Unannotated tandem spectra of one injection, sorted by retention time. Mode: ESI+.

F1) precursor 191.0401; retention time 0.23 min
191.040[100.0]
185.928[3.7]
173.030[17.3]
168.928[2.8]
131.047[3.1]
119.160[2.8]
81.962[2.2]
63.030[2.2]
50.073[2.0]

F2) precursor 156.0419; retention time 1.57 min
156.042[100.0]
150.969[17.5]
142.966[1.3]
132.958[11.7]
131.974[10.0]
130.063[14.8]
113.964[18.8]
111.984[2.3]
90.948[5.2]
88.968[1.6]
74.097[18.9]
72.937[15.2]
70.958[5.2]

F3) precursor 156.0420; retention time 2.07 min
156.042[100.0]
150.969[16.4]
134.997[1.5]
132.958[9.8]
131.974[13.2]
130.063[16.8]
118.053[1.3]
115.964[2.0]
114.964[1.2]
113.964[29.2]
112.052[1.5]
111.984[3.0]
92.116[1.2]
90.948[7.7]
88.968[1.5]
82.090[1.4]
74.097[19.0]
73.076[1.4]
72.937[19.8]
70.958[4.5]
57.006[1.4]

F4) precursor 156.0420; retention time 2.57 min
156.042[100.0]
150.969[12.8]
133.975[1.5]
132.958[11.3]
131.974[20.9]
130.063[12.0]
115.964[5.6]
113.964[35.0]
111.984[1.8]
108.958[2.5]
90.948[12.1]
74.938[1.5]
74.097[13.8]
72.937[33.9]
70.958[1.5]

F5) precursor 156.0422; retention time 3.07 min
156.042[100.0]
150.969[6.6]
133.975[2.3]
132.958[3.0]
131.974[20.8]
130.063[14.0]
115.964[7.4]
113.964[42.4]
90.948[13.4]
74.938[2.0]
74.097[18.9]
72.937[32.1]

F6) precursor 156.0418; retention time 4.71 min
156.042[49.8]
150.969[5.5]
133.975[11.8]
132.976[4.1]
132.958[4.0]
131.974[50.7]
130.063[6.7]
115.964[40.7]
114.967[6.1]
113.964[100.0]
108.958[7.3]
92.948[5.7]
90.948[32.6]
74.938[15.7]
74.097[8.9]
72.937[74.8]

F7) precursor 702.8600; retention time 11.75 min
692.917[5.2]
630.763[4.1]
372.362[4.0]
362.928[4.4]
226.972[6.2]
226.951[100.0]
158.964[61.7]
90.977[67.2]

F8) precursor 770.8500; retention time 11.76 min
362.927[14.7]
226.951[100.0]
158.964[66.5]
90.977[52.7]

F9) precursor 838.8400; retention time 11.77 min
430.914[8.0]
362.926[15.3]
226.951[100.0]
158.964[46.8]
90.977[43.0]

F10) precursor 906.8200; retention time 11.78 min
430.915[10.3]
362.927[14.8]
226.952[100.0]
158.964[55.0]
90.977[45.3]

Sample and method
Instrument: Q Exactive
Sample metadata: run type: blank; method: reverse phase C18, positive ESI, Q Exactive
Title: ABX 3D Mouse Plates 1-16
Keywords: 3DMouse
